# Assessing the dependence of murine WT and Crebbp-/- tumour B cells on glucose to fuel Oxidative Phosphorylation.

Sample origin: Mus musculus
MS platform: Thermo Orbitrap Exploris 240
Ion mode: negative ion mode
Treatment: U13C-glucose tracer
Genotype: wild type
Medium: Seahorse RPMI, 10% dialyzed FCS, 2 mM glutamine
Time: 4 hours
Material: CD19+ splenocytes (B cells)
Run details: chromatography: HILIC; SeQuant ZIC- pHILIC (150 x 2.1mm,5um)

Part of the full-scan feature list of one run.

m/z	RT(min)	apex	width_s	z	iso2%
287.912	6.71	3.1e5	8	-	-
157.051	6.71	2.6e5	132	-	-
363.971	6.71	2.1e5	7	-	-
74.025	6.71	1.7e5	38	-	-
573.062	6.71	1.2e5	6	-	-
289.909	6.71	1.2e5	9	-	-
233.924	6.71	1.1e5	9	-	-
243.087	6.71	1.1e5	19	-	-
215.092	6.71	9.3e4	76	-	-
132.954	6.71	7.2e4	7	-	-
133.051	6.71	6.8e4	11	-	-
670.229	6.71	5.8e4	9	-	-
577.056	6.71	5.7e4	7	-	-
198.077	6.71	5.6e4	23	-	-
728.188	6.71	5.5e4	8	-	-
519.097	6.71	5.4e4	7	-	-
329.153	6.71	4.6e4	7	-	-
244.023	6.71	4.4e4	8	-	-
181.029	6.71	4.4e4	5	-	-
240.088	6.71	4.4e4	10	-	-
103.040	6.71	4.3e4	118	-	-
204.051	6.71	4.2e4	5	-	-
212.093	6.71	4.0e4	140	-	-
140.035	6.71	3.9e4	121	-	-
172.062	6.71	3.8e4	37	-	-
366.016	6.71	3.4e4	6	-	-
136.863	6.71	3.3e4	14	-	-
201.113	6.71	3.3e4	7	-	-
417.180	6.72	5.5e5	8	1	28
130.957	6.72	1.9e5	6	-	-
215.056	6.72	1.8e5	48	-	-
268.901	6.72	1.7e5	9	-	-
212.928	6.72	1.6e5	9	-	-
201.077	6.72	1.2e5	55	-	-
111.009	6.72	1.0e5	44	-	-
229.072	6.72	9.8e4	15	-	-
273.101	6.72	9.5e4	7	-	-
294.993	6.72	9.4e4	7	-	-
226.108	6.72	9.1e4	13	-	-
242.103	6.72	8.7e4	10	-	-
238.128	6.72	8.5e4	47	-	-
328.169	6.72	8.2e4	7	-	-
270.898	6.72	6.5e4	8	-	-
181.062	6.72	5.9e4	14	-	-
190.036	6.72	5.1e4	37	-	-
134.866	6.72	3.9e4	22	-	-
186.077	6.72	3.6e4	10	-	-
226.012	6.74	1.7e5	7	-	-
668.233	6.74	1.2e5	9	-	-
310.130	6.74	1.1e5	11	-	-
228.009	6.74	7.7e4	11	-	-
290.906	6.74	6.5e4	9	-	-
216.088	6.74	6.3e4	8	-	-
189.077	6.74	6.2e4	58	-	-
422.159	6.74	5.6e4	11	-	-
303.002	6.74	5.2e4	6	-	-
133.077	6.74	4.9e4	113	-	-
175.061	6.74	4.4e4	106	-	-
167.052	6.74	3.8e4	41	-	-
141.056	6.74	3.6e4	73	-	-
172.832	6.74	3.6e4	14	-	-
326.125	6.74	3.6e4	11	-	-
342.998	6.74	3.5e4	50	-	-
251.063	6.74	3.5e4	7	-	-
190.016	6.74	3.4e4	116	-	-
167.071	6.74	3.2e4	15	-	-
98.025	6.75	4.8e5	965	1	-
167.837	6.75	3.8e5	12	-	-
291.066	6.75	2.6e5	8	-	-
201.802	6.75	2.2e5	6	-	-
184.062	6.75	1.9e5	103	-	-
173.009	6.75	1.8e5	15	-	-
171.832	6.75	1.7e5	6	-	-
99.009	6.75	1.7e5	50	-	-
293.176	6.75	1.0e5	9	-	-
307.067	6.75	8.0e4	7	-	-
386.182	6.75	6.2e4	42	-	-
244.119	6.75	5.2e4	48	-	-
82.954	6.75	4.8e4	9	-	-
74.962	6.75	4.4e4	12	-	-
372.971	6.75	3.9e4	9	-	-
239.093	6.75	3.9e4	97	-	-
239.112	6.75	3.8e4	30	-	-
169.087	6.75	3.8e4	57	-	-
259.082	6.75	3.7e4	39	-	-
203.056	6.75	3.6e4	7	-	-
126.020	6.75	3.5e4	73	-	-
194.119	6.75	3.4e4	6	-	-
142.999	6.75	3.3e4	35	-	-
183.103	6.75	3.3e4	36	-	-
174.827	6.75	3.3e4	12	-	-
172.830	6.77	1.3e5	16	-	-
173.829	6.77	7.3e4	6	-	-
169.051	6.77	4.9e4	62	-	-
183.066	6.77	4.6e4	66	-	-
213.113	6.77	4.0e4	120	-	-
281.972	6.77	3.5e4	6	-	-
169.834	6.79	3.5e5	12	-	-
224.013	6.79	3.4e5	10	-	-
174.829	6.79	6.5e4	9	-	-
456.131	6.79	5.7e4	6	-	-
126.056	6.79	3.9e4	170	-	-
126.031	6.79	3.6e4	25	-	-
364.889	6.80	2.8e5	4	-	-
170.833	6.80	2.5e5	15	-	-
222.065	6.80	1.4e5	9	-	-
226.013	6.80	1.4e5	7	-	-
171.832	6.80	1.3e5	7	-	-
310.902	6.80	1.1e5	4	-	-
290.069	6.80	7.0e4	8	-	-
272.883	6.80	6.9e4	10	-	-
179.056	6.80	6.6e4	16	-	-
311.114	6.80	6.0e4	13	-	-
224.062	6.80	4.9e4	9	-	-
257.103	6.80	3.3e4	23	-	-
329.977	6.82	4.3e4	7	-	-
369.043	6.83	9.5e4	11	-	-
398.180	6.83	6.5e4	8	-	-
106.041	6.83	6.2e4	11	-	-
186.089	6.83	5.8e4	12	-	-
209.074	6.83	5.3e4	7	-	-
150.112	6.83	3.3e4	76	-	-
383.177	6.83	3.3e4	6	-	-
168.836	6.85	1.4e5	15	-	-
165.058	6.85	1.0e5	15	-	-
435.101	6.85	7.5e4	8	-	-
264.005	6.85	6.8e4	8	-	-
166.050	6.85	4.8e4	10	-	-
308.057	6.86	1.1e5	38	-	-
111.045	6.86	3.8e4	124	-	-
357.197	6.88	4.0e4	11	-	-
80.012	6.89	4.3e4	97	-	-
240.022	6.91	6.6e4	22	-	-
241.072	6.91	3.7e4	146	-	-
178.072	6.91	3.5e4	15	-	-
165.058	6.92	1.1e5	10	-	-
266.038	6.92	5.3e4	27	-	-
194.940	6.92	4.6e4	27	-	-
277.931	6.92	3.4e4	21	-	-
366.035	6.94	6.3e4	24	-	-
203.055	6.94	3.4e4	10	-	-
343.063	6.96	2.0e5	18	-	-
250.037	6.96	2.0e5	28	-	-
410.042	6.96	7.1e4	29	-	-
399.124	6.96	6.4e4	23	-	-
166.050	6.96	5.7e4	24	-	-
411.090	6.96	5.1e4	28	-	-
505.151	6.96	4.9e4	20	-	-
302.055	6.96	4.6e4	8	-	-
443.150	6.96	3.8e4	22	-	-
654.239	6.96	3.6e4	22	-	-
377.142	6.97	6.6e5	29	1	9
217.048	6.97	1.7e5	20	-	-
421.168	6.97	1.7e5	28	-	-
381.203	6.97	1.2e5	39	1	-
395.090	6.97	6.3e4	26	-	-
363.023	6.97	5.6e4	7	-	-
219.045	6.97	5.5e4	20	-	-
268.071	6.97	5.2e4	27	-	-
392.031	6.97	4.9e4	22	-	-
290.029	6.99	1.2e5	23	-	-
312.011	6.99	1.1e5	23	-	-
135.971	6.99	1.0e5	154	-	-
167.054	6.99	7.3e4	33	-	-
298.914	6.99	7.0e4	24	-	-
356.101	6.99	3.7e4	25	-	-
633.260	6.99	3.4e4	28	-	-
181.072	7.00	5.9e5	9	1	-
173.958	7.00	1.7e5	25	1	-
470.009	7.00	1.1e5	29	-	-
235.954	7.00	7.8e4	30	-	-
285.045	7.00	4.4e4	7	-	-
312.972	7.00	3.7e4	22	-	-
286.014	7.00	3.7e4	19	-	-
174.955	7.02	1.2e5	25	-	-
288.058	7.02	7.0e4	23	-	-
491.991	7.02	6.4e4	17	-	-
313.931	7.02	4.3e4	32	-	-
392.160	7.02	3.9e4	9	-	-
185.112	7.02	3.7e4	143	-	-
603.119	7.02	3.6e4	23	-	-
351.177	7.02	3.4e4	8	-	-
184.109	7.02	3.4e4	25	-	-
469.012	7.02	3.3e4	25	-	-
206.047	7.03	6.0e5	28	1	5
355.098	7.03	3.2e5	27	-	-
632.256	7.03	1.4e5	29	-	-
179.035	7.03	4.5e4	98	-	-
154.947	7.05	3.3e5	26	-	-
272.019	7.05	1.3e5	26	-	-
305.994	7.05	5.4e4	25	-	-
220.936	7.05	4.3e4	29	-	-
527.133	7.07	6.9e4	18	-	-
122.968	7.07	6.2e4	27	-	-
95.976	7.07	4.5e4	7	-	-
380.186	7.07	4.5e4	24	-	-
83.014	7.07	4.4e4	134	-	-
292.891	7.07	3.9e4	21	-	-
155.947	7.07	3.8e4	22	-	-
162.960	7.08	5.0e4	26	-	-
